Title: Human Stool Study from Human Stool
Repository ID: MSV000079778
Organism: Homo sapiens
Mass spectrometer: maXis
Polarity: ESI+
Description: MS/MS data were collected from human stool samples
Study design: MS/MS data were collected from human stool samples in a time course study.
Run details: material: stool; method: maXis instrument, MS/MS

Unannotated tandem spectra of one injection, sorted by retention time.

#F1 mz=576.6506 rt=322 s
```text
111.0451/24
113.0587/16
133.0871/69
137.0612/23
144.0802/22
155.0692/12
166.0937/17
177.1126/67
217.1063/22
221.1404/14
233.0725/17
239.1473/14
261.1332/22
277.0992/27
287.1488/19
305.1588/36
327.1437/12
331.1771/13
349.1845/34
393.2101/61
437.2391/66
438.2386/19
479.2463/17
481.2644/88
482.2689/19
523.2771/12
525.2904/80
526.2946/33
565.2885/15
569.3151/50
570.3173/14
574.6403/60
574.9725/84
576.6481/100
```

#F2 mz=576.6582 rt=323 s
```text
102.0681/10
111.0459/17
133.0866/100
137.0597/23
144.0773/13
166.0939/10
167.0933/9
177.1118/66
217.1050/12
243.1242/10
261.1283/17
283.1753/14
287.1453/18
305.1581/32
331.1708/12
349.1813/29
375.2000/9
393.2088/50
437.2348/60
438.2382/11
481.2613/70
482.2667/13
483.2701/11
525.2884/67
526.2967/20
535.1995/10
547.2697/10
569.3171/60
570.3181/17
571.3167/10
574.6350/56
574.9698/30
```

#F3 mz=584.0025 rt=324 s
```text
89.0589/8
91.0482/16
99.0437/8
111.0429/11
113.0595/15
120.0806/7
131.0695/13
133.0856/100
134.0909/7
135.0975/7
136.0765/7
137.0590/24
139.0741/8
151.0953/7
155.0685/12
155.0981/10
157.0836/8
175.0962/16
177.1104/36
178.1137/9
189.0407/8
201.1090/10
219.1193/8
265.1593/7
283.1703/8
287.1454/13
305.1535/11
331.1664/11
349.1793/8
383.1296/7
393.2081/27
437.2331/17
481.2593/20
525.2860/20
526.2881/8
569.3098/23
```

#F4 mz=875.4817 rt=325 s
```text
91.0463/5
111.0420/8
131.0707/6
133.0847/63
134.0859/7
144.0766/9
155.0716/6
175.0929/10
177.1107/39
181.0850/6
199.0939/7
221.1369/6
265.1602/6
269.1345/5
283.1719/7
287.1506/8
305.1505/5
327.1907/7
331.1733/8
349.1762/6
393.2104/9
397.2210/6
437.2299/6
481.2534/6
507.2735/6
525.2778/14
569.3115/8
570.2974/6
595.3345/10
657.3589/6
701.3836/5
872.4746/12
872.9625/18
873.4668/11
873.9689/7
875.4781/100
```

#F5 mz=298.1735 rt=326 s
```text
120.0790/16
121.0884/11
122.0935/8
124.0745/25
125.0766/11
126.0898/34
132.0777/9
134.0575/9
134.0956/20
136.0748/10
148.0723/11
152.0684/36
160.0741/11
166.0846/100
167.0889/12
178.0846/25
180.0974/47
194.0861/8
198.1142/16
199.1186/9
211.1207/30
212.1267/38
213.1345/41
214.1406/12
225.1356/52
226.1414/38
227.1494/18
267.1415/14
268.1463/11
269.1252/18
270.1322/22
271.1419/20
272.1471/32
273.1519/12
285.1544/94
286.1565/30
```

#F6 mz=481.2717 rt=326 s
```text
145.1004/96
157.1013/57
161.1293/36
163.1108/36
171.1125/55
173.1294/36
187.1453/42
199.1106/47
203.1401/57
209.1307/46
213.1227/47
215.1418/35
225.1237/48
233.1509/61
237.1577/48
241.1510/39
243.1332/51
245.1524/40
259.1646/45
267.1684/53
273.1799/62
281.1882/46
297.1797/45
297.2185/45
309.1791/100
315.2248/88
321.2116/39
323.1938/39
327.1896/50
339.2265/52
345.2016/36
349.2137/46
351.1898/69
357.2371/50
375.2465/42
403.2419/73
```

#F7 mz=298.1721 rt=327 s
```text
122.0653/10
124.0739/28
126.0888/48
132.0779/16
134.0943/13
136.0732/18
138.0876/10
140.9878/9
148.0742/10
152.0680/27
160.0720/18
161.0768/10
166.0826/100
167.0838/13
178.0830/37
180.0988/40
198.1101/25
199.1195/11
211.1170/37
212.1256/48
213.1333/35
214.1386/12
224.1419/10
225.1334/61
226.1395/30
227.1475/16
239.1474/11
267.1414/11
269.1190/19
270.1302/26
271.1395/26
272.1451/31
273.1490/11
285.1538/99
286.1577/9
287.1687/9
```

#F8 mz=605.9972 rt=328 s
```text
99.0421/28
102.0694/27
111.0431/20
131.0686/28
133.0837/100
134.0870/22
137.0586/26
144.0742/46
159.0874/21
166.0862/30
173.0693/23
177.1077/84
188.0971/26
195.1215/24
199.0947/33
201.1046/23
241.0153/20
287.1369/22
305.1504/75
349.1740/69
373.1831/21
375.1908/22
393.1955/59
437.2251/75
438.2298/26
479.2358/27
481.2533/76
482.2581/29
525.2781/86
526.2835/70
569.3015/79
570.3071/33
589.2698/22
595.3237/21
603.9752/38
604.3110/86
```

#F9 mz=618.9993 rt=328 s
```text
111.0412/16
120.0777/13
133.0829/100
144.0724/17
148.0700/22
155.0668/23
177.1085/56
190.0794/20
202.0815/43
215.1374/14
233.0664/13
281.1569/17
305.1497/17
315.1633/21
325.1457/13
326.1415/16
327.1630/21
349.1749/22
367.1563/20
393.2002/52
415.9596/18
437.2256/58
438.2303/29
463.2470/13
481.2492/61
492.2346/68
493.2444/26
525.2772/68
526.2801/22
539.9991/14
569.3060/54
570.3024/21
613.3242/45
614.3320/15
617.3170/87
```

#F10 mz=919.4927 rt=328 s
```text
113.0591/8
131.0683/7
133.0831/45
134.0883/9
155.0699/8
159.0993/7
175.0961/7
177.1096/41
199.0911/9
225.1069/8
227.1328/7
239.1439/10
244.1271/8
269.1322/7
270.1402/7
301.1500/7
305.1485/7
327.1960/10
375.1928/9
393.2034/9
415.2322/7
437.2280/9
481.2430/13
503.2966/11
525.2704/10
547.3110/8
569.2969/17
570.3058/8
595.3282/8
613.3312/8
617.3140/7
657.3514/11
681.3697/7
916.4816/12
916.9863/18
919.4935/100
```

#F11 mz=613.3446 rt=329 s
```text
111.0414/15
113.0562/13
124.0773/10
131.0676/10
133.0832/100
134.0877/12
135.0720/10
136.0737/10
137.0566/15
155.0657/12
166.0880/10
175.0927/9
177.1082/49
195.1160/9
199.0938/14
202.0786/10
207.1064/8
221.1321/10
243.1140/11
261.1212/8
283.1684/9
305.1501/12
327.1898/11
345.1810/9
349.1770/21
375.1925/8
393.1992/23
437.2268/12
463.2422/8
481.2495/27
492.2339/13
508.2109/8
525.2762/20
526.2742/13
569.3040/16
596.6337/8
```

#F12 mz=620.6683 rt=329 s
```text
111.0421/19
113.0572/20
133.0834/76
137.0558/23
155.0677/20
177.1076/44
202.0762/45
261.1201/21
277.0855/22
305.1495/38
315.1553/17
344.1630/35
345.1648/18
349.1760/30
393.1969/37
394.2082/18
437.2252/42
438.2221/16
466.2235/30
467.2267/19
468.2346/100
481.2483/42
492.2366/22
493.2380/27
525.2751/71
526.2788/22
539.9878/18
569.2964/51
570.3062/21
589.2831/17
593.3176/66
613.3249/30
614.3316/26
617.3187/29
618.6454/40
618.9774/47
```

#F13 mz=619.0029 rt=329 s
```text
91.0451/19
133.0829/100
135.0716/16
137.0575/16
144.0742/28
148.0697/17
155.0689/24
166.0865/16
177.1072/60
190.0779/18
202.0803/28
287.1397/20
299.1418/17
305.1508/20
315.1648/22
327.1634/27
331.1684/14
349.1756/26
393.2016/40
435.2054/16
437.2248/27
438.2296/24
466.2270/16
475.9820/16
481.2520/98
482.2516/20
492.2345/68
493.2437/18
525.2754/60
526.2791/15
539.9949/21
569.2992/46
570.3036/21
613.3284/37
614.3359/33
617.3152/92
```

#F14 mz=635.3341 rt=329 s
```text
111.0455/11
133.0833/72
137.0568/12
144.0714/12
155.0672/11
177.1107/45
188.0948/19
199.0944/11
221.1283/15
233.0632/16
277.0875/19
287.1389/11
305.1526/14
306.1556/11
309.1539/11
321.1154/11
334.1175/11
349.1763/42
383.1200/14
393.2023/28
401.1340/12
437.2220/26
481.2471/51
503.2375/13
508.1964/16
525.2747/46
526.2761/13
527.2701/16
569.3063/59
570.3083/15
613.3275/28
614.3231/10
633.3217/73
633.6572/37
635.3321/100
```

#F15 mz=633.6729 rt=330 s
```text
133.0834/100
134.0862/23
137.0570/29
144.0709/25
155.0688/21
166.0868/30
175.0931/31
177.1098/60
201.1218/19
217.0962/25
219.1510/19
221.1344/27
245.1191/23
261.1278/25
305.1543/45
349.1732/50
382.1524/23
393.2038/37
394.2062/22
426.2132/27
437.2213/54
438.2325/24
459.2081/22
463.2417/25
481.2494/83
508.1915/32
525.2755/52
526.2792/37
569.3011/97
570.3051/33
595.3198/26
608.3073/20
613.3271/40
614.3305/35
619.3103/23
631.3187/23
```

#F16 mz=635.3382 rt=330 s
```text
91.0461/24
110.0721/25
131.0670/25
133.0825/100
144.0748/20
155.0642/22
173.1234/24
175.0933/29
177.1085/54
207.0470/20
217.0648/21
227.0958/22
229.1483/24
233.0628/28
261.1245/23
305.1491/53
349.1693/38
361.1571/20
375.1873/20
391.1792/25
393.1994/76
401.1203/22
437.2234/70
481.2529/68
482.2473/27
523.2576/23
525.2779/61
526.2783/26
542.2512/20
569.2995/82
570.2988/35
613.3211/71
614.3196/20
618.6393/21
633.3271/61
633.6547/39
```

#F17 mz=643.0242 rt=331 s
```text
91.0448/16
95.0441/14
99.0413/15
102.0658/21
111.0393/14
120.0780/17
133.0823/100
137.0549/16
145.0542/16
166.0879/23
173.0738/20
175.0916/18
177.1074/48
195.0557/19
221.1332/16
229.1511/17
240.1177/14
251.0716/14
259.1017/17
261.1209/18
263.1281/14
305.1497/28
349.1759/17
371.2133/15
391.1778/14
393.1989/18
419.6836/16
437.2273/43
481.2457/56
492.2392/14
525.2755/55
543.2283/14
569.2989/54
599.2988/19
609.3152/14
613.3224/26
```

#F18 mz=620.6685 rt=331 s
```text
133.0830/50
134.0880/11
144.0758/11
177.1089/22
186.1187/19
190.0771/11
202.0742/12
245.1220/16
249.1041/10
261.1180/12
301.1432/19
305.1516/15
343.1534/15
344.1617/42
349.1755/18
365.1572/11
393.1997/18
394.1979/10
437.2228/19
466.2243/26
468.2366/100
469.2403/12
477.9767/14
481.2464/16
525.2742/32
526.2827/14
539.9866/20
569.3022/33
591.3036/21
592.3081/11
593.3162/65
613.3241/16
617.3091/14
618.3176/11
618.6465/14
618.9756/11
```

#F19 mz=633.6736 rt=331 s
```text
133.0825/95
136.0736/17
137.0581/23
155.0683/24
159.0884/17
160.0425/18
177.1083/31
180.0943/19
197.1217/19
213.0423/18
214.1156/16
229.1459/27
261.1201/23
289.1414/17
305.1461/16
315.1348/23
331.1544/30
345.1615/17
349.1729/27
356.1601/16
393.1997/38
401.1238/19
425.1501/15
437.2308/59
481.2488/50
508.2080/28
525.2725/88
526.2875/25
547.2641/20
568.2886/15
569.2983/100
613.3282/60
614.3265/39
633.6658/48
```

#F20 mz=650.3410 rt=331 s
```text
91.0448/16
133.0830/63
155.0643/14
177.1072/29
188.0975/22
221.1283/17
233.0653/17
243.1193/16
261.1211/18
275.1686/16
287.1332/20
305.1491/22
335.1486/17
349.1746/15
393.1991/25
437.2250/37
479.2414/16
481.2503/53
507.2604/16
523.2686/14
525.2733/44
526.2743/15
569.2953/61
580.7906/22
593.3120/19
613.3192/33
614.3391/16
615.3020/15
624.3143/17
633.3093/15
635.2907/15
647.3123/25
648.0016/30
648.3324/40
648.6707/50
650.3406/100
```

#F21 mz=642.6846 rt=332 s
```text
109.0260/9
111.0401/9
113.0554/17
126.0587/11
133.0819/100
137.0572/11
144.0709/11
155.0634/18
156.0706/9
157.0786/9
166.0806/9
175.0877/24
177.1055/57
178.1019/10
195.1171/12
207.1116/10
227.1043/10
233.0571/17
243.1127/9
277.0887/13
283.1684/13
305.1411/10
306.1458/9
349.1676/14
391.1172/9
393.2008/26
437.2176/33
438.2162/10
481.2484/22
482.2376/10
503.2264/10
525.2802/35
567.2850/9
569.2979/22
595.2983/9
613.3155/23
```

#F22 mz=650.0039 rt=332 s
```text
109.0613/16
111.0422/28
113.0540/17
120.0747/17
133.0826/78
143.1100/17
144.0761/21
145.0100/21
163.0208/17
173.0688/16
175.0934/21
177.1039/35
204.0479/17
214.1099/15
217.1229/20
232.0797/22
277.0875/19
287.1375/16
295.1352/20
305.1467/22
331.1585/15
336.1537/16
345.1738/18
393.1960/31
437.2232/45
481.2468/39
525.2719/44
526.2769/16
569.2969/47
611.3088/15
613.3170/60
614.3190/19
615.2903/22
647.9848/27
648.3284/83
649.9980/100
```

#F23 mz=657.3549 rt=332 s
```text
89.0617/23
111.0422/37
133.0825/100
134.0854/26
136.0714/34
137.0565/38
144.0744/29
153.0508/21
166.0807/22
177.1073/76
189.0353/23
195.0465/22
215.1366/24
221.1337/29
233.0638/30
243.1142/26
259.0759/20
273.0881/23
302.1489/20
305.1434/24
340.2474/24
343.1494/28
349.1736/32
466.2150/41
467.2188/30
481.2473/25
498.2458/69
499.2518/51
525.2659/40
569.2950/43
570.2971/24
591.2944/31
592.3011/30
613.3188/39
614.3217/25
655.3195/44
```

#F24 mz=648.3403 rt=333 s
```text
111.0382/22
113.0551/18
125.0557/30
129.0987/26
133.0817/100
136.0690/19
166.0837/28
177.1068/70
189.0396/25
195.1187/17
233.0624/28
243.1153/17
257.1279/17
283.1632/20
307.0943/19
349.1736/27
350.1727/23
376.1946/20
381.0603/17
393.1963/40
394.2034/24
437.2208/31
438.2249/17
444.2110/21
481.2455/34
524.1594/31
525.2706/75
526.2748/23
567.2808/20
569.2929/84
570.3013/18
571.3085/19
580.2907/20
613.3173/27
614.3192/17
646.2823/18
```

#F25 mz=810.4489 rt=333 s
```text
95.0469/11
131.0666/21
133.0815/100
134.0875/25
137.0550/18
144.0751/14
155.0652/22
157.0846/14
159.0918/10
177.1060/47
180.0963/14
189.0395/12
195.1140/11
199.0827/11
217.0966/11
219.1164/17
239.1429/30
261.1222/12
268.1660/12
280.1502/16
283.1671/11
298.1679/10
305.1497/12
307.1500/11
327.1854/12
371.2105/18
415.2354/17
419.2110/11
437.2178/23
438.2274/11
481.2419/11
508.2473/10
526.3022/32
527.3027/14
678.3871/10
796.3023/10
```

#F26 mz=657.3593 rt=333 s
```text
102.0664/13
130.1071/11
133.0823/100
144.0747/15
155.0647/16
159.1082/12
166.0859/13
174.0708/15
175.0914/19
177.1057/18
195.1105/11
227.1660/21
229.1535/11
233.0635/15
243.1102/15
251.0701/15
283.1636/14
305.1465/27
315.1795/12
317.0797/11
372.2203/11
375.2030/15
437.2228/13
467.2229/12
481.2518/25
482.2535/20
498.2449/38
499.2465/20
525.2683/35
569.2977/21
591.2977/22
613.3180/17
621.2974/12
634.3238/11
641.2899/11
655.3438/13
```

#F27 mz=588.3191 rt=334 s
```text
103.0521/20
120.0778/100
126.0522/18
128.1051/29
129.0981/22
136.0716/17
153.0509/21
169.0901/18
173.1227/91
174.1267/21
193.1193/17
199.1004/22
217.1243/33
219.1416/22
227.0975/27
245.1230/39
247.1346/26
271.1145/17
297.1101/19
299.1638/40
311.1251/16
324.1428/20
326.1634/21
343.1579/22
344.1840/32
395.2119/19
454.2509/17
464.2030/45
466.2177/17
468.2339/27
471.2498/17
497.1417/17
507.2246/17
544.3058/19
551.3133/23
579.8165/16
```

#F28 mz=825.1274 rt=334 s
```text
111.0381/13
113.0569/18
131.0695/16
133.0823/100
137.0562/11
155.0645/24
157.0768/15
159.0861/12
175.0905/19
177.1061/86
199.0934/11
221.1290/23
239.1414/11
243.1176/10
244.1234/12
283.1652/14
287.1400/14
305.1483/20
311.1905/11
327.1870/17
349.1676/11
350.1602/11
357.1745/12
371.2151/24
393.1979/15
415.2375/13
416.2393/15
458.2603/12
481.2426/19
482.2460/11
520.7925/10
525.2786/22
569.2943/24
570.2977/16
613.3198/13
657.3427/12
```

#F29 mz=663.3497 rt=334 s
```text
120.0791/33
131.0666/29
133.0817/100
144.0724/49
151.0925/28
163.0260/27
177.1055/80
188.0992/28
205.0886/31
206.0747/32
229.1497/27
243.1102/37
261.1468/40
287.1421/27
296.1467/27
303.1575/35
305.1455/36
340.0868/32
349.1794/75
393.1944/37
437.2185/73
450.2408/36
479.2199/30
481.2448/64
482.2515/44
523.2524/39
525.2679/57
569.3008/86
570.2964/56
595.3179/32
597.3268/30
613.3210/98
614.3367/31
646.2999/32
657.3405/40
659.3452/42
```

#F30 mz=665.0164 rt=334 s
```text
75.0658/13
120.0767/15
132.1168/14
133.0815/100
144.0727/23
155.0697/22
177.1040/29
199.0909/16
215.1347/15
221.1282/15
233.0607/15
246.0872/13
264.1160/17
277.0844/13
299.0847/13
305.1474/21
329.1409/14
349.1631/20
357.1823/14
393.1955/40
417.1597/14
437.2205/14
438.2228/18
481.2535/32
483.2047/15
515.2551/14
525.2684/29
526.2707/17
569.2961/36
570.3150/18
579.2650/18
588.7495/14
613.3218/28
657.3428/23
662.6713/22
663.3321/34
```

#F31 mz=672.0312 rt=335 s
```text
133.0817/100
135.0638/17
135.0999/18
137.0566/31
144.0777/18
155.0632/35
159.0801/17
170.0756/18
177.1037/60
183.1088/20
198.1198/24
201.0966/18
210.1056/19
221.1303/25
251.0730/31
257.1367/21
260.1063/17
261.1239/19
263.1334/30
293.0722/25
304.1570/18
305.1416/24
351.1005/20
393.2027/38
397.1338/18
427.2337/18
437.2195/41
481.2447/47
525.2675/44
569.2969/23
611.2958/19
614.3042/19
614.3338/20
650.3416/22
657.3458/54
665.3068/22
```

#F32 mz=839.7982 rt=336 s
```text
113.0578/13
120.0738/11
131.0646/22
133.0811/100
155.0637/10
157.0807/9
175.0931/9
177.1062/68
178.1079/13
195.1138/10
217.1012/9
221.1298/25
229.1450/10
244.1040/11
245.1238/10
265.1579/9
269.1239/9
283.1707/9
305.1385/9
327.1943/18
371.2101/10
393.1935/18
422.2115/9
437.2193/16
459.2578/11
463.2354/9
463.2658/9
482.2466/9
503.2924/9
525.2695/12
550.5434/9
559.2216/9
630.5262/9
640.3218/9
657.3391/10
769.6877/9
```

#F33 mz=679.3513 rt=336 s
```text
117.0859/25
131.0674/28
133.0798/37
137.0561/35
145.0119/35
155.0650/40
164.0649/29
177.1048/56
177.1493/24
199.0860/27
220.1225/32
265.1498/31
278.1408/35
305.1444/23
329.1667/31
343.1549/22
349.1707/36
365.1369/32
393.1115/24
393.1943/51
437.2133/41
437.2198/30
466.2044/29
481.2417/33
482.2465/24
504.7179/22
525.2585/34
569.2926/44
570.3073/40
614.3174/40
619.7617/27
629.7678/22
657.3445/43
677.3376/100
677.6658/31
677.8220/29
```

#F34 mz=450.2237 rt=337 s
```text
110.0672/9
111.0523/4
127.0869/4
129.0718/5
144.0521/5
159.1126/4
192.0953/5
193.0396/6
211.1334/4
215.1701/6
232.1136/5
235.1251/6
242.1156/4
250.1051/8
275.2050/5
278.1012/5
293.1195/5
294.7309/4
295.0872/4
310.1239/8
324.1432/4
325.1435/100
326.1495/19
327.1436/5
327.1519/5
331.1478/5
345.1758/6
369.2841/5
405.1219/5
406.3041/5
407.2900/5
411.7339/4
418.1678/5
430.3148/26
431.3239/10
450.2266/7
```

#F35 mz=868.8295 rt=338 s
```text
125.0613/10
131.0688/15
133.0838/100
134.0842/19
137.0602/9
138.0853/11
155.0690/16
157.0812/18
175.0967/14
177.1104/37
177.1364/8
191.1223/9
221.1319/16
222.1365/14
229.1469/16
261.1236/9
265.1581/13
283.0627/9
283.1707/9
306.1514/10
349.1783/12
371.2184/10
415.2741/9
437.2322/13
438.2230/8
481.2542/15
488.2086/12
503.2946/10
525.2775/8
558.3380/8
565.2448/8
569.3113/9
595.3208/8
613.3534/21
652.2654/10
657.3571/9
```

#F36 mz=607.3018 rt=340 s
```text
108.0790/6
110.0719/5
132.1028/5
133.0856/6
136.0727/5
137.0591/5
168.0956/5
173.1229/6
180.0993/14
181.1105/5
190.0863/6
206.1099/6
227.1715/6
229.1517/5
230.1140/5
261.1471/5
287.1370/6
299.1352/6
301.1139/6
301.1517/13
301.9423/5
302.1537/9
303.1601/8
315.1311/41
317.1443/100
318.1462/22
345.1528/5
362.1985/5
436.1391/5
482.2180/10
483.2286/5
484.2366/6
485.2671/6
503.1898/5
552.2035/5
593.3311/5
```

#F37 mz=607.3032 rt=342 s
```text
50.0319/7
136.0796/9
164.0653/11
180.1023/10
215.0254/8
261.1574/10
282.1084/10
285.1231/8
288.1434/9
297.1977/8
300.1731/9
301.1484/27
303.1664/11
313.1404/7
315.1276/31
316.1317/8
317.1449/100
318.1480/29
343.1703/9
345.1437/9
367.1169/8
403.3589/7
406.1102/7
410.1996/9
412.1410/8
460.2717/8
482.2307/8
482.3124/10
484.2327/14
493.2340/7
504.2434/8
522.2692/7
524.7161/7
534.1943/8
550.7432/8
590.8226/7
```

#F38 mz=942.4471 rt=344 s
```text
110.0703/19
133.0834/39
137.0634/22
155.0700/18
159.0898/57
177.1116/32
178.1138/19
203.1334/20
233.1195/17
242.1472/30
243.1310/65
256.1412/62
257.1497/17
260.1566/30
261.1166/26
284.1384/42
315.1385/23
336.2048/28
337.2055/29
412.1846/100
413.1920/21
437.2232/19
446.2394/19
447.2353/21
481.2446/22
527.2546/17
543.2867/70
544.2914/25
572.2320/17
620.2670/19
657.3605/22
681.2457/23
708.3146/41
709.3181/28
807.3923/85
832.5873/18
```

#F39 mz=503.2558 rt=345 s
```text
123.0536/7
126.0931/9
137.0591/9
150.0857/7
156.1111/8
158.0867/9
160.0698/7
164.0730/8
179.0981/7
180.0979/9
207.0702/8
209.1233/12
211.1195/7
229.1574/11
232.1481/8
238.0939/8
254.0847/8
263.1734/7
267.1501/7
301.1558/7
302.1513/7
311.0425/7
331.1242/8
339.2108/8
345.1393/8
346.1455/9
370.1871/7
378.1829/8
398.1977/11
399.2841/7
405.0493/8
460.2461/8
485.2379/8
501.1416/8
501.2856/10
503.2559/100
```

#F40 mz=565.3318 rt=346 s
```text
110.0687/19
120.0960/13
133.0693/12
167.1116/12
201.1663/12
210.1488/12
228.1646/15
229.1543/18
253.0759/14
282.1418/13
291.1654/17
299.1299/14
300.1805/17
313.1319/14
315.1630/50
316.1737/26
321.0628/12
330.1613/14
350.2175/13
394.2140/22
412.0643/14
422.2373/100
423.2447/90
424.2433/30
425.2636/17
437.7062/13
442.2575/20
467.1631/12
508.2014/12
529.3249/18
547.3199/22
548.3263/26
552.3090/12
562.3258/14
563.2953/15
563.3552/16
```
